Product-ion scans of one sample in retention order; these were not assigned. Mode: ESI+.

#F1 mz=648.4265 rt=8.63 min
99.084  33, 115.079  31, 117.095  98, 133.090  51, 175.136  131, 186.130  43, 215.141  37, 233.181  46, 371.242  31, 389.256  122, 403.234  47, 447.294  88, 505.339  58, 519.315  58, 563.382  41, 577.361  42, 590.733  33, 591.400  35, 606.730  39, 612.416  276, 612.919  214, 613.416  58, 621.418  37, 635.395  43, 644.750  98, 645.080  239, 645.413  274, 645.741  125, 646.077  31, 646.432  33, 648.428  999

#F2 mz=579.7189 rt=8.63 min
117.095  254, 157.126  85, 175.136  194, 186.131  89, 233.180  80, 313.198  185, 331.212  134, 363.168  166, 371.238  112, 389.250  219, 421.213  96, 425.252  118, 447.294  253, 448.301  93, 454.262  81, 483.291  76, 505.337  332, 537.288  116, 563.377  100, 576.715  999, 577.047  810, 577.291  151, 577.379  679, 577.710  257

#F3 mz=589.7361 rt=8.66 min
87.048  304, 89.063  498, 115.081  369, 117.095  999, 133.091  641, 144.082  428, 157.103  349, 157.126  324, 175.136  808, 233.179  566, 313.200  571, 331.213  746, 371.239  579, 382.227  321, 389.260  962, 393.216  661, 411.252  391, 440.269  366, 440.764  281, 447.291  872, 448.294  290, 505.340  749, 509.295  310, 519.270  307, 563.382  506, 567.335  523, 586.376  355, 586.701  414, 587.553  295

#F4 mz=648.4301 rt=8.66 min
115.080  90, 117.095  138, 133.090  128, 157.124  70, 175.136  88, 177.117  52, 221.140  58, 313.199  50, 371.246  59, 389.250  52, 447.295  63, 519.320  83, 563.381  91, 579.364  50, 590.728  79, 591.059  50, 612.415  319, 612.910  243, 613.416  70, 621.416  63, 625.738  50, 644.740  85, 645.076  376, 645.416  383, 645.687  59, 645.740  181, 646.075  152, 648.429  999

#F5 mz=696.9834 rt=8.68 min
99.086  311, 115.080  410, 117.061  283, 117.096  999, 131.073  304, 157.108  426, 157.124  386, 175.137  725, 186.127  388, 233.174  339, 331.178  213, 331.210  271, 371.245  498, 380.208  215, 389.215  274, 389.252  618, 447.262  571, 447.296  620, 448.295  239, 487.324  290, 505.317  407, 506.311  271, 563.345  330, 621.389  498, 622.388  220, 623.393  248, 639.407  253, 639.760  358, 640.124  328, 670.464  309, 679.419  276, 689.745  211, 692.976  398, 693.472  971, 693.978  559, 695.435  388

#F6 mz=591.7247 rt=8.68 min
89.065  36, 99.086  54, 117.095  162, 133.090  79, 166.094  38, 175.136  53, 233.177  30, 313.199  44, 331.211  55, 371.251  55, 389.249  97, 411.253  32, 429.283  33, 440.283  36, 447.298  62, 448.296  41, 451.251  42, 469.294  80, 498.316  44, 505.336  53, 509.292  35, 527.330  47, 556.356  57, 563.376  57, 567.335  86, 589.386  44, 590.036  36, 591.723  999

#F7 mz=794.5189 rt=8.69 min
81.039  17, 87.048  19, 99.085  21, 103.043  15, 108.089  14, 115.079  26, 117.095  70, 133.091  15, 147.068  14, 157.107  46, 157.125  37, 165.085  18, 175.138  51, 186.127  26, 194.111  17, 233.178  31, 291.216  15, 313.198  23, 331.212  19, 389.249  34, 405.210  24, 447.292  41, 448.303  14, 463.255  21, 487.324  15, 505.326  26, 563.383  20, 579.336  38, 637.380  44, 695.409  34, 753.457  53, 754.473  18, 791.511  24, 791.848  15, 792.536  14, 794.521  999

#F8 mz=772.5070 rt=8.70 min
81.038  15, 87.050  30, 99.086  41, 103.044  27, 108.092  19, 115.078  36, 117.095  79, 118.099  19, 147.068  16, 157.107  33, 157.126  25, 172.094  18, 175.136  59, 186.128  60, 233.178  52, 313.203  18, 331.208  24, 361.187  23, 371.245  17, 389.252  51, 390.255  14, 419.230  23, 447.293  53, 477.272  26, 505.334  46, 535.310  17, 563.375  24, 593.348  34, 621.415  25, 651.393  43, 709.439  27, 737.505  16, 743.506  16, 767.478  34, 768.480  14, 772.508  999

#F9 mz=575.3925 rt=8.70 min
87.050  300, 89.066  491, 99.083  236, 115.079  272, 117.095  963, 157.122  280, 166.094  433, 175.136  469, 233.178  375, 313.203  308, 329.195  250, 331.210  558, 349.182  466, 363.163  269, 389.248  819, 418.259  228, 445.278  319, 447.294  999, 505.329  636, 523.314  289, 534.335  328, 563.380  588, 563.853  230, 572.698  311, 573.355  286, 573.420  369

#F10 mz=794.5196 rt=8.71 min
81.036  18, 87.049  18, 99.084  26, 103.043  24, 117.096  81, 157.105  20, 157.126  29, 175.135  55, 186.129  39, 215.150  17, 233.177  35, 273.191  13, 291.216  16, 313.200  24, 331.210  19, 347.168  27, 389.255  41, 405.208  17, 429.291  14, 447.292  24, 463.257  19, 477.305  14, 505.334  25, 521.289  22, 563.383  24, 579.330  29, 621.416  20, 637.385  31, 638.381  14, 695.424  46, 696.428  25, 753.456  29, 754.471  24, 791.511  21, 792.535  22, 794.521  999

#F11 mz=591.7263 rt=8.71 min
81.078  44, 103.042  78, 115.080  80, 117.098  108, 157.123  46, 175.137  89, 313.204  116, 331.215  59, 382.224  54, 387.233  44, 389.252  196, 424.260  46, 447.294  148, 498.296  54, 498.807  50, 505.336  60, 509.288  49, 556.348  53, 563.378  59, 567.333  88, 588.612  63, 588.705  50, 589.373  53, 589.701  47, 590.023  49, 591.724  999

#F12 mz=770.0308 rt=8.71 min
87.049  267, 99.085  393, 115.079  377, 117.096  929, 133.090  165, 147.069  259, 157.127  460, 172.094  230, 175.137  999, 186.129  430, 205.111  192, 233.179  383, 255.158  173, 291.222  185, 313.201  180, 361.186  268, 389.253  472, 390.257  197, 419.226  197, 447.294  429, 448.299  209, 477.270  264, 505.337  320, 518.349  170, 535.308  424, 536.304  152, 563.380  270, 593.354  241, 621.427  202, 651.396  253, 709.443  309, 766.504  378, 767.012  245, 767.150  180, 767.477  407, 768.489  318

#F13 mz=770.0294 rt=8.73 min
99.086  278, 103.043  209, 115.079  489, 117.096  999, 137.112  142, 157.109  240, 157.126  298, 159.141  136, 175.137  831, 186.128  354, 205.111  240, 215.165  131, 233.179  408, 291.216  158, 313.200  148, 331.218  144, 387.236  171, 389.254  363, 419.224  198, 447.294  387, 477.269  442, 491.320  147, 505.336  396, 535.301  176, 549.349  142, 563.374  270, 593.344  219, 594.350  129, 651.399  304, 652.397  159, 679.458  136, 709.441  259, 766.517  516, 766.820  160, 767.463  297, 768.478  249

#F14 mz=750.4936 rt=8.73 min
81.037  30, 99.086  42, 103.043  29, 117.095  78, 137.112  16, 157.107  27, 157.125  23, 175.136  60, 176.142  16, 186.127  32, 215.150  21, 233.180  49, 313.198  15, 331.214  29, 371.244  14, 375.198  22, 389.250  24, 433.243  26, 447.294  37, 491.281  19, 505.337  37, 549.324  14, 563.376  19, 607.365  22, 608.382  17, 665.407  36, 679.465  15, 688.465  15, 721.494  14, 723.441  18, 747.485  117, 747.823  105, 748.160  77, 748.486  25, 748.828  16, 750.494  999

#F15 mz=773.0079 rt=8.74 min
81.036  29, 87.050  36, 99.086  25, 103.043  36, 108.091  23, 115.078  28, 117.095  89, 147.069  21, 157.108  49, 172.095  20, 175.138  76, 186.129  55, 215.149  24, 233.177  52, 255.156  19, 291.218  21, 313.202  27, 331.214  30, 361.183  18, 371.235  20, 389.254  69, 419.229  28, 447.294  71, 477.268  42, 505.337  54, 535.309  34, 563.368  20, 593.351  35, 621.419  27, 651.395  40, 679.462  28, 709.439  31, 713.470  23, 767.476  31, 771.502  32, 773.010  999

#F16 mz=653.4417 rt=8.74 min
87.047  244, 89.068  234, 99.086  273, 108.090  430, 115.079  251, 117.095  999, 118.096  220, 133.089  842, 144.079  229, 157.125  321, 175.135  698, 177.114  470, 233.179  208, 313.201  413, 331.212  403, 389.254  746, 447.291  391, 448.264  217, 448.302  307, 455.269  220, 467.301  208, 505.333  698, 507.308  220, 525.284  212, 563.370  372, 583.323  275, 595.392  348, 595.740  454, 596.072  374, 622.401  249, 639.382  208, 641.371  270, 650.083  323, 650.431  203

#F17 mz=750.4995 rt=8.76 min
81.037  23, 99.085  21, 103.043  27, 115.079  15, 117.095  88, 157.111  27, 161.085  14, 175.136  53, 186.128  14, 215.150  17, 233.178  34, 291.220  13, 313.197  18, 371.239  18, 375.201  15, 389.252  25, 433.241  19, 447.294  48, 491.286  26, 505.334  30, 549.322  31, 563.380  15, 607.369  23, 621.423  19, 665.405  27, 666.414  13, 688.117  13, 688.803  12, 723.458  32, 724.453  13, 747.492  106, 747.821  120, 748.154  68, 748.486  46, 748.824  27, 750.496  999

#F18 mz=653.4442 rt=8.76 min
87.051  253, 89.067  293, 99.087  283, 115.082  245, 117.095  999, 133.091  388, 144.081  405, 157.128  259, 175.139  380, 177.118  249, 186.128  251, 233.178  314, 255.158  210, 291.218  185, 313.198  201, 331.213  451, 389.246  314, 390.227  216, 425.271  174, 447.289  603, 467.309  197, 477.285  289, 505.334  411, 506.339  183, 525.289  237, 563.375  413, 593.376  278, 596.073  228, 621.423  430, 650.425  351, 651.415  204

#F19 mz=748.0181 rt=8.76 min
87.051  67, 103.043  92, 108.092  97, 115.079  161, 117.097  321, 157.108  70, 157.125  113, 161.084  75, 175.137  224, 186.127  144, 215.153  77, 233.179  93, 313.200  63, 331.212  67, 375.201  66, 389.254  115, 390.255  79, 433.238  82, 434.253  65, 447.297  112, 491.287  82, 505.335  129, 607.361  135, 665.422  78, 723.450  140, 724.457  74, 725.460  69, 743.999  109, 744.503  145, 744.782  80, 744.849  663, 745.015  96, 745.184  999, 745.513  718, 745.851  299, 746.187  145

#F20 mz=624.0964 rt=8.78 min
81.037  193, 87.051  227, 89.066  218, 99.085  288, 117.095  729, 133.089  296, 144.084  148, 157.126  190, 175.135  313, 177.118  247, 233.177  176, 313.202  324, 389.250  613, 433.261  148, 437.249  180, 440.246  147, 447.295  392, 462.285  235, 491.302  238, 505.333  460, 563.373  180, 611.366  180, 620.728  268, 621.061  143, 621.420  459, 622.030  999

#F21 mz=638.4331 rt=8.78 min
99.085  272, 117.096  846, 133.090  595, 144.080  372, 157.126  658, 175.136  788, 177.115  351, 233.179  416, 255.158  282, 313.194  284, 331.210  541, 371.244  514, 389.253  999, 409.268  293, 447.295  460, 448.300  299, 481.259  338, 505.336  669, 513.314  470, 563.378  733, 564.378  324, 571.853  305, 597.336  249, 611.364  240, 621.418  497, 635.073  253, 635.404  420, 635.739  370, 636.400  307

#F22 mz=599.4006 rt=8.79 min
103.044  139, 117.095  401, 133.091  119, 175.137  201, 233.180  143, 313.198  173, 331.212  84, 363.164  193, 367.198  87, 389.252  361, 421.216  116, 447.301  246, 454.273  91, 483.287  82, 483.805  83, 505.336  214, 506.339  90, 537.293  139, 541.328  82, 563.377  163, 581.392  101, 595.331  108, 596.057  596, 596.392  999, 596.725  558, 597.057  291, 597.396  125, 597.447  91

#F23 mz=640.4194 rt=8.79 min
87.051  54, 99.085  39, 103.044  40, 117.096  146, 133.091  81, 144.082  39, 166.092  40, 175.136  101, 177.115  43, 233.175  48, 313.206  60, 331.210  63, 371.246  42, 389.251  114, 447.292  145, 455.274  36, 455.773  67, 505.336  97, 539.302  46, 563.374  68, 564.372  38, 597.347  54, 598.351  40, 621.423  43, 637.429  110, 637.682  75, 637.930  55, 638.060  40, 638.184  37, 638.388  87, 638.727  39, 640.420  999

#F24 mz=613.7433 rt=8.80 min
99.086  71, 103.045  31, 115.077  28, 117.097  62, 133.090  50, 175.137  140, 177.117  38, 197.114  34, 233.179  43, 314.208  40, 349.191  33, 389.250  85, 407.191  30, 437.232  30, 447.260  43, 447.296  67, 477.307  30, 495.280  32, 505.334  54, 534.319  29, 563.373  76, 581.315  34, 592.368  51, 610.376  59, 610.733  999, 611.067  914, 611.176  32, 611.402  599, 611.738  290, 612.069  74

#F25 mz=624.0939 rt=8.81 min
87.049  330, 108.090  257, 115.080  291, 117.096  958, 133.087  254, 175.136  638, 233.176  238, 313.201  574, 331.209  337, 371.244  470, 375.231  302, 389.251  774, 393.210  231, 433.263  283, 437.242  285, 447.294  672, 462.286  267, 491.304  199, 505.340  391, 545.371  210, 549.349  210, 553.325  225, 563.378  402, 564.380  219, 585.358  220, 611.362  282, 612.366  220, 620.735  228, 621.415  808, 622.026  999

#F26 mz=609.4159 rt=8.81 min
89.065  307, 99.085  266, 115.079  437, 117.096  999, 133.090  570, 157.128  527, 175.137  735, 177.116  284, 233.177  289, 313.203  310, 331.213  247, 371.241  241, 389.251  740, 393.210  483, 447.291  493, 469.297  302, 505.334  660, 506.344  243, 509.301  369, 527.334  380, 563.378  401, 567.333  305, 606.053  408, 606.380  307, 606.726  238

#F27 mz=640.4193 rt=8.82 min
103.044  47, 115.082  59, 117.096  143, 133.091  89, 157.110  41, 166.094  38, 175.138  104, 177.118  47, 188.105  53, 313.204  57, 371.243  72, 380.250  46, 389.254  142, 397.238  42, 426.251  54, 438.277  38, 447.293  122, 448.300  56, 481.267  97, 484.801  41, 505.336  119, 513.315  62, 563.380  61, 621.417  38, 637.413  79, 637.690  120, 637.942  53, 638.180  38, 638.386  70, 638.728  97, 640.420  999

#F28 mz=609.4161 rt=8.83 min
89.065  386, 99.085  211, 103.045  191, 115.079  217, 117.097  807, 133.090  365, 144.081  255, 157.107  350, 157.125  222, 175.135  440, 233.177  443, 313.202  446, 331.215  287, 371.243  335, 389.257  680, 393.214  361, 411.258  178, 445.282  237, 447.294  999, 451.254  270, 505.336  484, 506.340  207, 556.347  332, 563.379  316, 567.336  329, 606.397  302

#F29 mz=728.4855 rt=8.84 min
87.048  22, 99.083  29, 115.080  22, 117.059  34, 117.095  70, 133.089  15, 144.083  16, 157.108  23, 157.127  36, 175.136  103, 177.120  13, 186.126  35, 233.179  27, 291.217  15, 313.201  20, 331.212  35, 377.217  14, 389.218  36, 389.253  38, 429.283  15, 447.260  33, 447.290  50, 448.296  13, 505.298  26, 505.338  40, 535.339  15, 563.341  21, 563.373  28, 621.407  24, 673.792  16, 679.440  32, 699.480  28, 703.463  25, 703.790  14, 704.134  13, 728.482  999

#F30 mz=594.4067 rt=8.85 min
99.087  217, 115.081  462, 117.096  728, 133.090  691, 144.081  275, 157.111  302, 175.137  579, 313.202  367, 331.207  386, 349.186  379, 371.240  318, 389.209  199, 389.249  804, 390.255  250, 407.223  207, 447.294  999, 448.295  201, 505.334  640, 523.304  271, 534.343  205, 563.371  308, 581.353  324, 591.387  355, 591.718  318, 592.057  254, 592.389  287

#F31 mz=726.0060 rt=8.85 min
87.050  366, 99.086  235, 108.090  193, 115.079  324, 117.096  999, 133.091  258, 157.107  475, 157.125  406, 158.129  185, 175.138  859, 186.119  166, 215.149  187, 233.180  519, 273.172  177, 389.214  348, 389.258  229, 447.258  269, 447.290  390, 505.300  322, 505.334  412, 563.343  248, 563.377  268, 621.404  429, 679.426  348, 699.478  163, 699.982  210, 703.461  208, 703.798  269, 704.127  216, 721.994  261, 722.491  881, 722.807  206, 722.994  272, 723.120  264, 723.459  350, 723.511  160

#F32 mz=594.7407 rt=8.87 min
81.037  236, 87.048  306, 89.065  249, 108.092  298, 115.080  240, 117.096  824, 133.088  372, 175.138  619, 177.117  232, 233.178  282, 313.199  358, 331.210  421, 349.183  343, 371.240  319, 389.252  999, 390.258  347, 407.232  288, 447.291  816, 465.266  249, 505.337  761, 506.333  399, 523.309  273, 534.336  243, 534.839  313, 563.370  475, 581.352  602, 591.395  444, 591.726  315, 592.055  228, 592.381  382, 592.879  265

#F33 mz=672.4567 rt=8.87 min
87.050  55, 89.066  44, 99.085  49, 115.080  46, 117.094  82, 133.090  83, 151.093  25, 166.095  45, 175.138  54, 177.116  50, 233.178  44, 331.199  23, 349.182  32, 367.219  26, 371.237  27, 391.229  26, 447.293  59, 451.251  23, 505.343  26, 581.363  24, 595.377  25, 609.394  24, 614.745  39, 615.076  29, 621.422  29, 625.380  29, 667.423  39, 669.106  46, 669.446  262, 669.773  62, 669.953  185, 670.117  41, 670.457  999, 672.451  28

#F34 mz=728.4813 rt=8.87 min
87.051  23, 108.091  29, 115.079  28, 117.058  32, 117.096  129, 118.097  19, 157.128  47, 175.100  23, 175.136  101, 186.125  22, 215.150  19, 233.177  72, 255.156  19, 313.162  19, 313.200  33, 331.207  49, 389.214  26, 389.252  56, 445.274  19, 447.260  45, 447.292  44, 448.291  18, 461.268  22, 505.303  34, 505.329  38, 506.342  19, 563.368  34, 564.345  27, 621.389  40, 673.781  21, 679.433  31, 699.476  31, 699.969  19, 703.460  46, 703.784  27, 728.482  999

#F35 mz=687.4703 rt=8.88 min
87.051  495, 89.066  459, 99.085  300, 115.079  881, 117.095  929, 133.090  574, 137.111  339, 144.082  537, 157.127  479, 175.135  719, 177.116  551, 186.130  355, 210.116  316, 221.144  300, 233.179  364, 331.214  291, 359.223  297, 389.246  613, 447.296  999, 463.288  395, 505.337  638, 563.376  428, 629.420  923, 629.761  831, 630.090  490, 637.415  339, 667.419  327, 682.452  316, 684.447  428, 684.717  490, 684.969  546, 685.212  649, 685.423  439, 685.472  562, 685.716  347, 685.766  380

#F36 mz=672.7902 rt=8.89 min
87.049  64, 89.065  39, 115.080  33, 117.095  141, 133.090  88, 144.079  45, 157.126  42, 175.137  82, 177.115  45, 233.179  54, 331.207  30, 349.189  31, 389.257  51, 405.250  30, 419.265  32, 447.292  59, 477.295  36, 505.334  35, 563.373  55, 593.389  36, 614.745  51, 615.074  40, 621.406  39, 655.337  31, 669.451  174, 669.764  71, 669.954  155, 670.106  42, 670.314  32, 670.458  999, 670.701  54, 670.959  694

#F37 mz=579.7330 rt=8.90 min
87.049  365, 89.064  384, 115.081  297, 117.096  680, 133.092  365, 157.110  425, 175.137  999, 177.116  292, 233.178  280, 313.201  379, 331.212  384, 363.202  474, 371.243  467, 387.235  245, 389.254  739, 421.240  231, 425.271  253, 429.282  471, 445.282  241, 447.291  559, 448.294  299, 503.323  253, 505.338  839, 537.322  236, 545.369  229, 563.374  479, 577.373  229

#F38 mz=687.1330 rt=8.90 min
87.049  298, 99.085  211, 115.079  309, 117.095  999, 133.089  424, 151.089  168, 157.127  410, 175.137  547, 177.116  354, 233.176  384, 313.198  172, 331.212  197, 389.254  564, 446.275  172, 447.290  455, 448.300  190, 505.333  569, 535.354  172, 563.384  242, 565.352  180, 569.317  222, 579.372  186, 621.414  204, 629.429  218, 629.757  584, 630.086  269, 679.457  250, 683.436  177, 683.775  216, 684.100  435, 684.447  263, 684.960  385, 685.103  168, 685.215  328, 685.400  415, 685.449  409

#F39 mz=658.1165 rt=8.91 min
87.049  374, 89.065  577, 99.085  403, 115.079  320, 117.095  999, 133.091  651, 157.124  243, 175.137  716, 177.116  268, 233.179  186, 313.204  181, 347.204  188, 363.202  215, 389.252  393, 391.241  189, 403.252  221, 405.243  181, 447.291  450, 449.273  217, 479.285  224, 505.328  320, 537.336  218, 553.279  186, 563.380  314, 595.371  208, 609.385  185, 621.430  188, 654.762  327, 655.093  386, 655.430  568, 656.386  204

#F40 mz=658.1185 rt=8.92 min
87.049  340, 89.065  335, 99.084  292, 103.043  236, 115.080  301, 117.095  999, 133.090  798, 144.081  308, 157.127  353, 166.094  209, 175.135  904, 177.113  333, 233.177  237, 389.251  599, 393.212  202, 405.244  312, 433.275  212, 447.298  551, 491.299  184, 505.333  349, 523.318  229, 563.377  218, 600.074  244, 600.398  264, 621.418  314, 653.402  195, 655.094  600, 655.428  260, 655.762  194

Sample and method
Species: Mus musculus
Instrument: impact
Sample: extract: 50% methanol; treatment: uninfected control; material: feces; infection phase: post; method: LC-MS C18 positive ESI, maXis Impact; time: day 7 post-infection; latitude and longitude as deposited: 32.84 N, 117.26 W; health: healthy
Tags: Chagas, fecal, Trypanosoma cruzi
Accession: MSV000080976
